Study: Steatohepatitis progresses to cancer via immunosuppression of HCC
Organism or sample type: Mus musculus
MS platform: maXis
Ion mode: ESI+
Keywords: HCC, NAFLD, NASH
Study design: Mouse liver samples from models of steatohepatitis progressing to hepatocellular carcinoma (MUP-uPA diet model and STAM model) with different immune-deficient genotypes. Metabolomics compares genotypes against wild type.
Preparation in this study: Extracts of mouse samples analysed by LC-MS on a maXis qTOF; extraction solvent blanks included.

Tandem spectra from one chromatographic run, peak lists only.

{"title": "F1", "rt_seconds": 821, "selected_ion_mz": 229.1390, "peaks": [[229.1426, 100], [186.9793, 21], [183.9683, 15], [119.9774, 14], [189.1100, 12], [124.0851, 11], [150.0831, 10], [163.9610, 9], [181.9738, 7], [190.1340, 6]]}

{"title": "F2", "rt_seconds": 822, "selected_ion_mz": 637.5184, "peaks": [[637.5204, 100], [330.2523, 55], [331.2562, 11], [635.4841, 5], [635.4316, 4], [634.5610, 3], [634.6010, 2], [545.4744, 2], [270.2766, 2], [329.3159, 2]]}

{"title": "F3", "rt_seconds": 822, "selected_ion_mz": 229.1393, "peaks": [[229.1369, 100], [149.0705, 13], [119.9817, 12], [186.9807, 11], [190.1019, 9], [163.9637, 8], [118.9711, 7]]}

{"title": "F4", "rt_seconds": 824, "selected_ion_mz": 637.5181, "peaks": [[637.5198, 100], [330.2522, 55], [635.4998, 13], [331.2578, 10], [635.4365, 7], [273.1804, 5], [390.3474, 4], [332.2521, 4], [231.2183, 4], [513.3820, 4]]}

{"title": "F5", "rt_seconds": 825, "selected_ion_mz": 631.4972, "peaks": [[586.4355, 100], [474.3120, 62], [530.3747, 53], [418.2491, 37], [587.4374, 29], [531.3786, 19], [306.1232, 19], [362.1830, 19], [588.4436, 15], [475.3180, 13]]}

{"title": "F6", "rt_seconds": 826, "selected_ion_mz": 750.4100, "peaks": [[709.3835, 100], [710.3839, 52], [711.3825, 40], [712.3860, 18], [184.0711, 16], [693.3518, 8], [694.3547, 7], [695.3557, 7], [747.5956, 7], [746.5322, 5]]}

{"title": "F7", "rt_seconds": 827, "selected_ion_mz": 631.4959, "peaks": [[586.4398, 100], [474.3126, 35], [629.5134, 28], [587.4366, 24], [530.3806, 16], [588.4406, 15], [418.2569, 12], [560.5093, 12], [267.1302, 12], [356.0622, 11]]}

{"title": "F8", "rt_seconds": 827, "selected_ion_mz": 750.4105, "peaks": [[709.3813, 100], [710.3865, 47], [711.3813, 45], [712.3828, 15], [693.3530, 11], [184.0713, 7], [747.5176, 5], [746.5094, 5], [653.3201, 4], [694.3575, 4]]}

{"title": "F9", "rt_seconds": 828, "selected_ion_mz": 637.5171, "peaks": [[637.5193, 100], [330.2499, 36], [635.4980, 34], [635.4310, 13], [331.2639, 9], [267.1833, 7], [310.3074, 7], [259.2222, 7], [273.1857, 7], [507.2362, 6]]}

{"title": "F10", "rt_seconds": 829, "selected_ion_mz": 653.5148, "peaks": [[653.5123, 100], [346.2433, 11], [651.4959, 9], [557.4607, 7], [247.1638, 7], [275.1589, 6], [650.5131, 5], [331.2611, 4], [307.2632, 4], [325.2209, 4]]}

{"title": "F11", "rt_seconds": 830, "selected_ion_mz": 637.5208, "peaks": [[637.5191, 100], [330.2519, 23], [635.5077, 17], [635.4355, 7], [331.2503, 6], [180.8289, 4], [264.2649, 4], [185.1193, 4], [308.2687, 3], [634.4800, 3]]}

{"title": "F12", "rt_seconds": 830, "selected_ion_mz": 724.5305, "peaks": [[721.5938, 100], [685.4417, 91], [724.5356, 86], [364.2604, 63], [361.2717, 48], [722.5965, 40], [583.5006, 36], [686.4408, 30], [484.2841, 17], [363.1750, 16]]}

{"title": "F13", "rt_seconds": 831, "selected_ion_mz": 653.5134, "peaks": [[653.5103, 100], [346.2503, 7], [233.1514, 7], [650.4741, 6], [344.2394, 5], [651.4929, 5], [264.2610, 5], [247.1628, 5], [616.5321, 4], [119.0863, 4]]}

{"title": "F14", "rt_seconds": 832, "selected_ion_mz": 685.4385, "peaks": [[685.4364, 100], [683.5607, 19], [682.5465, 5], [683.4963, 4], [681.1650, 4], [683.6317, 4], [159.1198, 3], [245.1177, 3], [379.2752, 3], [436.2979, 3]]}

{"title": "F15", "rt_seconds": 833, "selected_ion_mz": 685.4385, "peaks": [[685.4379, 100], [683.5569, 12], [683.6686, 2], [666.4485, 2], [402.3859, 1], [648.4547, 1], [666.7991, 1], [682.6305, 1], [440.2034, 1], [358.9068, 1]]}

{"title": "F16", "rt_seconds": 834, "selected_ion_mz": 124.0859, "peaks": [[124.0855, 100], [83.0635, 2]]}

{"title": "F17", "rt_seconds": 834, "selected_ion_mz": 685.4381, "peaks": [[685.4369, 100], [683.5532, 7], [681.5709, 1], [497.2684, 1], [331.2729, 1], [499.4307, 1], [329.2800, 1], [615.5413, 1], [553.3319, 1], [107.0830, 1]]}

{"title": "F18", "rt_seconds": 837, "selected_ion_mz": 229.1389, "peaks": [[229.1400, 100], [119.9706, 22], [204.9974, 11], [187.9817, 9], [184.8991, 9], [146.1166, 8], [145.9566, 7], [143.9754, 7], [149.0697, 7], [186.9693, 6]]}

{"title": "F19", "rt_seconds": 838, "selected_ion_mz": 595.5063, "peaks": [[595.5103, 100], [574.5279, 10], [593.4931, 10], [305.3345, 8], [593.3934, 7], [125.0948, 6], [185.1465, 6], [264.2624, 6], [135.1176, 5], [322.2796, 5]]}

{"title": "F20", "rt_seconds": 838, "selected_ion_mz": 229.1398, "peaks": [[229.1407, 100], [189.1072, 16], [190.1191, 12], [186.9704, 8], [158.9627, 7], [184.8933, 7], [131.9664, 6], [182.9743, 5]]}

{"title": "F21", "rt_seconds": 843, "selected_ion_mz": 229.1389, "peaks": [[229.1407, 100], [130.0859, 15], [141.9825, 11], [119.9729, 9], [184.8916, 9]]}

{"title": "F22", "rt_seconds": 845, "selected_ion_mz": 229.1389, "peaks": [[229.1382, 100], [148.0890, 16], [181.9734, 16], [186.9856, 10], [164.0063, 9], [163.9627, 9], [134.0850, 8], [144.9888, 8], [163.0018, 7], [149.0727, 6]]}

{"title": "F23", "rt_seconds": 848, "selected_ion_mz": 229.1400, "peaks": [[229.1385, 100], [163.9666, 13], [186.9798, 12], [186.1483, 5], [211.1259, 4], [142.9868, 4], [119.9752, 3], [163.9429, 3]]}

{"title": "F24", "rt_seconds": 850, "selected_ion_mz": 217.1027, "peaks": [[217.1035, 100], [80.9460, 11]]}

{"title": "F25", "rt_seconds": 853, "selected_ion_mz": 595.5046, "peaks": [[595.5060, 100], [264.2626, 24], [577.5803, 16], [576.5690, 12], [593.5001, 9], [578.5757, 5], [265.2664, 5], [267.0857, 4], [125.1297, 4], [233.2363, 4]]}

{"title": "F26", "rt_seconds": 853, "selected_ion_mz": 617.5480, "peaks": [[617.5524, 100], [615.5283, 62], [571.4929, 16], [569.5002, 15], [119.0864, 14], [229.1941, 13], [261.2146, 13], [614.5449, 11], [523.4378, 10], [445.4121, 10]]}

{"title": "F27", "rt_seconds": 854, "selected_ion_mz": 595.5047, "peaks": [[595.5056, 100], [576.5644, 18], [264.2613, 14], [410.4880, 11], [593.5103, 11], [577.5688, 9], [284.9389, 7], [265.2605, 7], [592.5273, 7], [417.3761, 6]]}

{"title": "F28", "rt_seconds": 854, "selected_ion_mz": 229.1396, "peaks": [[229.1398, 100], [145.9533, 7], [187.9786, 6], [168.0971, 5], [119.9730, 4], [148.0782, 4], [186.9906, 4], [163.9650, 4], [164.1376, 4], [177.8789, 3]]}

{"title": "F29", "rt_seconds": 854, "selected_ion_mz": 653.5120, "peaks": [[653.5162, 100], [632.6341, 9], [265.2660, 9], [615.6243, 7], [264.2652, 6], [635.6619, 5], [650.4363, 4], [618.5393, 4], [633.6403, 4], [573.5860, 4]]}

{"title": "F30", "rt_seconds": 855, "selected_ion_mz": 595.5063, "peaks": [[595.5062, 100], [593.4939, 14], [591.7534, 12], [547.3989, 11], [592.5030, 8], [117.0898, 8], [333.2775, 8], [593.3859, 8], [220.1837, 7], [576.5785, 7]]}

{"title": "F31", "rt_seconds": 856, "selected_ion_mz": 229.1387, "peaks": [[229.1372, 100], [186.9848, 15], [118.9660, 11], [163.9612, 8], [173.1068, 6], [129.9671, 6], [211.1245, 5], [148.0862, 5]]}

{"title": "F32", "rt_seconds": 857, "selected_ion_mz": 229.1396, "peaks": [[229.1390, 100], [119.9764, 17], [121.0893, 14], [189.1159, 12], [145.9312, 11], [148.0893, 11], [162.0454, 11], [186.9725, 9]]}

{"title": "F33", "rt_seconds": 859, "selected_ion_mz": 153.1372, "peaks": [[153.1368, 100], [96.0782, 7]]}

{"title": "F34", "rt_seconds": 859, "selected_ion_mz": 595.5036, "peaks": [[595.5025, 100], [529.4991, 6], [164.9291, 5], [372.8933, 4], [592.5849, 4], [311.3098, 4], [592.5010, 4], [373.8654, 4], [544.1573, 4], [593.4910, 4]]}

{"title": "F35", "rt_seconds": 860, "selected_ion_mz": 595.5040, "peaks": [[595.5084, 100], [415.0375, 4], [553.3185, 4], [575.5073, 3], [123.1165, 3], [155.1055, 3], [311.2865, 3], [310.3096, 3], [335.2430, 3], [282.2868, 3]]}

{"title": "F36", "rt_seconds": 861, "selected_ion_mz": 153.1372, "peaks": [[153.1378, 100], [153.1125, 10], [152.1139, 5], [153.0604, 3]]}

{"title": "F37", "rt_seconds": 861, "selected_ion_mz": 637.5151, "peaks": [[637.5190, 100], [634.4420, 32], [330.2512, 26], [635.4451, 20], [331.2461, 5], [309.2825, 5], [452.4286, 4], [617.5685, 3], [282.6943, 3], [274.1897, 3]]}

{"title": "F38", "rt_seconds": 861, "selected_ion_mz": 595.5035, "peaks": [[595.5065, 100], [311.3066, 8], [575.5569, 7], [511.4855, 5], [551.5326, 4], [137.1327, 4], [151.1452, 4], [576.5716, 4], [264.2614, 4], [574.4922, 4]]}

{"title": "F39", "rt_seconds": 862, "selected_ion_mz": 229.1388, "peaks": [[229.1370, 100], [222.1156, 11], [147.9832, 11], [121.9711, 9], [145.9532, 8], [82.0407, 8], [114.9781, 8], [159.9573, 7], [208.9092, 6], [129.9706, 5]]}

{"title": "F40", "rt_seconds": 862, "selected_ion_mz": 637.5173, "peaks": [[637.5177, 100], [635.4529, 27], [634.4438, 26], [330.2479, 16], [331.2515, 6], [617.5441, 6], [233.2196, 3], [594.8318, 3], [630.6790, 3], [633.6039, 3]]}

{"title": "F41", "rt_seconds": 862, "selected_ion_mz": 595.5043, "peaks": [[595.5040, 100], [593.3156, 5], [567.8312, 4], [155.1092, 4], [592.5477, 4], [183.1111, 3], [553.1888, 3], [119.0892, 3], [530.5099, 3], [593.3702, 3]]}

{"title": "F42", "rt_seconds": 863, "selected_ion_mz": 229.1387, "peaks": [[229.1398, 100], [186.9751, 12], [187.9859, 12], [148.0855, 8], [189.1101, 7], [187.1171, 7], [184.1967, 6], [149.0638, 6]]}

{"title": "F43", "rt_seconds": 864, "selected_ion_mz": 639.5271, "peaks": [[639.5322, 100], [637.5160, 86], [330.2509, 7], [637.4379, 5], [636.4548, 5], [630.0697, 2], [306.6993, 2], [309.2700, 2], [101.0676, 2], [636.3518, 2]]}

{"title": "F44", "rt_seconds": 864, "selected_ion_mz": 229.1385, "peaks": [[229.1355, 100], [119.9763, 11], [92.0034, 10], [147.9491, 9], [130.0872, 8], [163.9657, 8], [145.9500, 8], [184.8715, 7], [208.9107, 6], [149.0725, 5]]}

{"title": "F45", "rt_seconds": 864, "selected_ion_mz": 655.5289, "peaks": [[655.5305, 100], [653.5104, 55], [180.1106, 9], [139.1144, 7], [225.1268, 6], [595.4938, 6], [263.2409, 5], [475.2875, 5], [264.2680, 5], [273.2087, 5]]}

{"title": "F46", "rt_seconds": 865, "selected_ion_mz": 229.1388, "peaks": [[229.1396, 100], [171.0904, 11], [142.9868, 11], [90.9780, 7], [187.9787, 5], [165.9551, 5], [149.0708, 4], [189.1108, 3]]}

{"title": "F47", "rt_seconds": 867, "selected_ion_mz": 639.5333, "peaks": [[639.5296, 100], [637.5193, 73], [330.2499, 10], [101.0698, 9], [636.4580, 8], [637.4376, 7], [636.4942, 6], [565.8679, 3], [573.5309, 3], [331.2625, 3]]}

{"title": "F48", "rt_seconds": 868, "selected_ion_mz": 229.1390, "peaks": [[229.1411, 100], [148.0821, 33], [189.1112, 20], [142.9890, 15], [213.1272, 14], [135.0909, 14], [137.9850, 12], [181.9686, 9], [190.0985, 8], [145.9500, 5]]}

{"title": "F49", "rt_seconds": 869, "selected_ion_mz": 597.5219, "peaks": [[597.5213, 100], [595.5086, 70], [594.3130, 7], [369.3262, 5], [595.3819, 5], [263.0971, 4], [578.5362, 4], [407.3847, 4], [554.0332, 4], [433.2943, 4]]}

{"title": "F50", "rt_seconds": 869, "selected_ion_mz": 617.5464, "peaks": [[617.5502, 100], [615.5342, 50], [614.5182, 18], [405.3678, 11], [614.4632, 8], [572.5041, 8], [125.0945, 7], [175.1496, 7], [160.1203, 6], [571.5173, 6]]}

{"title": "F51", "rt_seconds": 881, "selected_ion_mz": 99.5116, "peaks": [[88.0041, 100], [97.0092, 99], [98.0068, 51], [89.0062, 11], [84.0002, 10], [87.9169, 8], [92.9452, 7], [91.0071, 7], [74.9385, 6], [92.9947, 3]]}

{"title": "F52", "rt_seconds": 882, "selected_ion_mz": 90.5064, "peaks": [[88.0038, 100], [87.0041, 27], [89.0008, 22], [79.0000, 17], [83.9973, 10], [77.9998, 4]]}

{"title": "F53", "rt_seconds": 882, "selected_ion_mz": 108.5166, "peaks": [[87.0041, 100], [98.0129, 68], [96.0088, 41], [78.0002, 10], [100.9567, 8], [97.9471, 8], [103.9962, 7], [88.0046, 6], [107.0162, 5], [106.0131, 5]]}

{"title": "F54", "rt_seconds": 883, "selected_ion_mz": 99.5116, "peaks": [[97.0089, 100], [88.0038, 87], [89.0021, 50], [98.0065, 23], [87.0025, 21], [79.9964, 15], [96.0090, 13], [92.9473, 9], [90.0036, 6], [77.9962, 5]]}

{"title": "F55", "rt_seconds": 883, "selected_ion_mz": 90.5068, "peaks": [[87.0037, 100], [88.0042, 76], [89.0010, 16], [78.9995, 13], [77.9986, 6], [87.9622, 3], [88.1172, 2]]}

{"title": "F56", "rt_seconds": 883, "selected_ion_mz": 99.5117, "peaks": [[97.0094, 100], [88.0040, 57], [96.0088, 51], [87.0042, 49], [98.0060, 22], [89.0026, 17], [78.9994, 10], [90.9454, 9], [77.9983, 6], [92.9466, 4]]}

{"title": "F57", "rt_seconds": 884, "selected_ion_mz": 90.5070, "peaks": [[87.0045, 100], [88.0044, 38], [77.9989, 8], [78.9986, 5], [82.9967, 3], [89.0031, 3], [81.9412, 2], [79.0176, 2]]}

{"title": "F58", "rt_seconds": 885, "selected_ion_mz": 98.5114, "peaks": [[87.0037, 100], [96.0093, 72], [97.0082, 51], [88.0046, 23], [77.9985, 18], [90.9468, 5], [86.0069, 5], [96.0372, 4], [78.9996, 4], [88.0212, 4]]}

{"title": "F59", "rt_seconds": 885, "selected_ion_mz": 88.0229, "peaks": [[77.9995, 100], [86.0069, 52], [85.8903, 14], [83.8828, 13], [77.0023, 12], [85.9545, 12], [86.1156, 11], [85.9695, 7], [86.0910, 7]]}

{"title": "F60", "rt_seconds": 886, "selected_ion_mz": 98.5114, "peaks": [[87.0037, 100], [96.0087, 72], [97.0092, 38], [88.0047, 21], [95.0118, 11], [86.0062, 7], [77.9990, 6], [90.0062, 5], [84.9941, 3], [89.0044, 2]]}

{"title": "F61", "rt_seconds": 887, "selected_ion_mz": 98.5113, "peaks": [[96.0089, 100], [87.0034, 96], [97.0104, 16], [88.0042, 9], [77.9971, 8], [90.9469, 8], [86.0052, 8], [82.9960, 5], [95.0089, 4], [89.9525, 4]]}

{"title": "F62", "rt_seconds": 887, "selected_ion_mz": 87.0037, "peaks": [[78.0002, 100], [87.0031, 55], [75.0103, 40], [82.9800, 38]]}

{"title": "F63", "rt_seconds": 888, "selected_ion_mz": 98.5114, "peaks": [[87.0038, 100], [96.0083, 53], [77.9988, 12], [90.9471, 9], [97.0100, 7], [88.0039, 6], [95.0105, 5], [86.9712, 2], [77.0044, 2], [84.0009, 2]]}

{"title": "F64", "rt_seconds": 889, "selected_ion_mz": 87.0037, "peaks": [[87.0038, 100], [82.9838, 52], [84.0161, 47], [77.0008, 38]]}

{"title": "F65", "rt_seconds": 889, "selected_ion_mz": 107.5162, "peaks": [[95.0114, 100], [86.0077, 94], [93.0201, 56], [76.9998, 41], [84.0147, 28], [96.0230, 27], [87.0011, 11], [104.0169, 11], [97.9524, 10], [105.0274, 5]]}

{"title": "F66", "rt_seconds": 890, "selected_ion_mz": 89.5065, "peaks": [[87.0039, 100], [77.9988, 15], [86.0060, 7], [88.0047, 3], [82.9965, 2]]}

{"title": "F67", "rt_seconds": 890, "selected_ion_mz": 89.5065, "peaks": [[87.0037, 100], [77.9985, 10], [86.0057, 6], [82.9972, 3], [88.0057, 1]]}

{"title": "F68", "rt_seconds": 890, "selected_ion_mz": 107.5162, "peaks": [[86.0062, 100], [95.0112, 68], [93.0205, 50], [95.0335, 14], [77.0003, 13], [95.9999, 13], [105.0281, 13], [88.9561, 13], [75.0082, 12], [94.9820, 11]]}

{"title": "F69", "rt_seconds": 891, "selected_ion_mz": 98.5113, "peaks": [[87.0033, 100], [96.0085, 47], [77.9980, 9], [97.0071, 5], [86.0056, 5], [88.0033, 3], [90.9476, 3], [82.9966, 2], [78.9969, 2], [89.9655, 1]]}

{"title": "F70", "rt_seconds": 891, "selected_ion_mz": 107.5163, "peaks": [[86.0065, 100], [95.0126, 56], [93.0203, 45], [77.0007, 25], [97.9515, 19], [104.0165, 15], [88.9511, 11], [97.8820, 11], [99.0095, 8], [105.9569, 7]]}

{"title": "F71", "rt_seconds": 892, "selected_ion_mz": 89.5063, "peaks": [[87.0037, 100], [77.9984, 9], [86.0064, 5], [88.0028, 2], [82.9960, 2]]}

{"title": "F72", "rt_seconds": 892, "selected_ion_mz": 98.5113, "peaks": [[87.0041, 100], [96.0086, 74], [77.9992, 8], [88.0041, 8], [95.0114, 6], [82.9961, 6], [90.9471, 6], [97.0077, 5], [86.0051, 4], [91.9998, 2]]}

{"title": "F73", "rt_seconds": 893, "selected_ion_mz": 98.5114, "peaks": [[87.0038, 100], [96.0093, 53], [77.9991, 24], [86.0057, 7], [97.0085, 7], [90.9463, 5], [95.0130, 2], [82.9972, 2], [88.0000, 1], [88.9503, 1]]}

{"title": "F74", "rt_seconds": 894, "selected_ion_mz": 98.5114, "peaks": [[87.0035, 100], [96.0086, 68], [77.9982, 17], [86.0063, 16], [90.9467, 7], [95.0109, 5], [82.9975, 3], [97.0082, 3], [88.0060, 2], [94.0131, 2]]}

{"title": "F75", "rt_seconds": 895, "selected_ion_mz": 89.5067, "peaks": [[87.0036, 100], [77.9983, 13], [86.0063, 6], [82.9960, 3]]}

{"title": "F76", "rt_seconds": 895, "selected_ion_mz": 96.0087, "peaks": [[86.0055, 100], [87.0036, 60], [94.0114, 59], [84.0377, 55], [74.9517, 38]]}

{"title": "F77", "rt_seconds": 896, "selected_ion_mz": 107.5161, "peaks": [[86.0059, 100], [95.0119, 59], [93.0202, 33], [84.0152, 22], [97.9502, 14], [81.9990, 13], [76.9995, 10], [78.0011, 10], [87.0069, 7], [92.9802, 7]]}

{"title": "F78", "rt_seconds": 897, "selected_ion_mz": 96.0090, "peaks": [[87.0039, 100], [96.0092, 33], [77.9992, 16], [86.0053, 9], [90.9470, 7], [82.9970, 6], [76.9998, 2], [94.0662, 1], [79.0002, 1]]}

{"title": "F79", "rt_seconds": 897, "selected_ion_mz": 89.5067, "peaks": [[87.0041, 100], [77.9989, 15], [86.0055, 6], [88.0040, 4], [77.0019, 2], [82.9957, 2], [81.9364, 2]]}

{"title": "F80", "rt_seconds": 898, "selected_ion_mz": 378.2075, "peaks": [[355.1906, 100], [335.1644, 56], [337.1823, 43], [356.1906, 31], [338.1833, 15], [149.0012, 15], [336.1686, 13], [348.8549, 13], [140.9992, 13], [151.0172, 12]]}

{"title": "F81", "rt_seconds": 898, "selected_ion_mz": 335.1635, "peaks": [[335.1640, 100], [309.9016, 59], [333.1556, 23], [264.9087, 23], [268.8694, 18], [240.9060, 18], [232.8909, 17], [150.9747, 17], [311.9265, 17], [310.9118, 15]]}

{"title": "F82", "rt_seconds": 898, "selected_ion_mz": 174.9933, "peaks": [[132.9565, 100], [155.9715, 59], [150.9660, 52], [90.9469, 37], [149.9613, 25], [149.0088, 20], [142.9511, 19], [111.9833, 18], [131.9268, 17], [167.9697, 14]]}

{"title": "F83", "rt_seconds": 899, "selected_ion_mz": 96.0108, "peaks": [[87.0041, 100], [96.0086, 43], [77.9986, 18], [90.9482, 4], [77.0003, 2], [82.9980, 2], [86.0080, 2], [93.0214, 1], [94.0656, 1], [81.9397, 1]]}

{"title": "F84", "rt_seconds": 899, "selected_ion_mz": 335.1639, "peaks": [[335.1678, 100], [309.9031, 43], [333.1526, 33], [281.9104, 22], [204.8859, 19], [311.8995, 17], [310.9036, 16], [283.9150, 14], [267.8894, 13], [291.8913, 13]]}

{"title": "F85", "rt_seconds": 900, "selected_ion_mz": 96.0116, "peaks": [[87.0042, 100], [96.0089, 41], [77.9998, 17], [86.0060, 6], [77.0006, 3], [90.9459, 2], [82.9969, 2], [94.0663, 2], [89.0420, 1], [89.9660, 1]]}

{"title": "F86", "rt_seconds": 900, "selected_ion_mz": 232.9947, "peaks": [[192.9762, 100], [191.9695, 44], [164.9841, 34], [84.9621, 26], [190.9602, 26], [190.9786, 25], [173.9664, 22], [148.9891, 21], [113.9569, 20], [132.9624, 20]]}

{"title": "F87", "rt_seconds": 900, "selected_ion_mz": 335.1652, "peaks": [[335.1650, 100], [309.9056, 61], [333.1582, 36], [264.9072, 34], [240.9074, 30], [310.9136, 30], [281.9099, 28], [333.2788, 25], [249.8838, 18], [282.9220, 17]]}

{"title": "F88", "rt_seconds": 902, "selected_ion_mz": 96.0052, "peaks": [[87.0041, 100], [96.0089, 32], [77.9991, 15], [86.0064, 7], [90.9474, 4], [82.9948, 3], [85.9200, 2], [90.9931, 1]]}
